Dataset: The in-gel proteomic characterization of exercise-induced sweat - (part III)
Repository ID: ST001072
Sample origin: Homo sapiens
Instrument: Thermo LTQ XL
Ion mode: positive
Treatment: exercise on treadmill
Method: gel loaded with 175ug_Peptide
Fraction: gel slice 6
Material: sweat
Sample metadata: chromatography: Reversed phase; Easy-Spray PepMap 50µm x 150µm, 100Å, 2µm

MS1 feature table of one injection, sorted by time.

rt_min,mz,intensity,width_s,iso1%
61.59,1045.565,7.3e3,61,-
61.59,1118.980,5.6e3,37,-
61.59,758.416,5.6e3,61,-
61.59,932.481,5.2e3,80,-
61.59,1016.543,3.2e3,52,-
61.75,1584.873,1.8e4,24,-
61.75,1586.761,1.4e4,24,-
62.30,376.900,6.2e3,44,-
62.30,358.889,1.3e3,22,-
62.30,374.904,9.8e2,20,-
62.44,371.945,1.6e3,14,-
62.54,431.086,9.1e2,18,-
62.66,368.844,1.4e3,17,-
62.66,374.854,1.3e3,18,-
62.66,353.802,1.2e3,11,-
62.69,369.123,1.1e3,29,-
62.69,372.837,9.2e2,9,-
62.74,384.786,1.1e3,24,-
62.85,475.004,1.4e3,36,-
62.94,401.790,1.3e3,25,-
62.94,356.894,9.0e2,14,-
63.03,399.007,1.2e3,20,-
63.03,489.056,1.1e3,13,-
63.05,394.795,1.1e3,11,-
63.15,392.842,1.2e3,17,-
63.19,1521.720,8.9e2,10,-
63.22,417.034,1.0e3,17,-
63.24,419.755,1.2e3,60,-
63.27,373.081,1.0e3,34,-
63.27,467.776,6.9e2,32,-
63.29,374.854,1.0e3,14,-
63.50,682.861,9.4e2,14,-
63.78,356.894,1.0e3,39,-
63.78,399.006,9.9e2,8,-
63.87,669.333,1.1e3,8,-
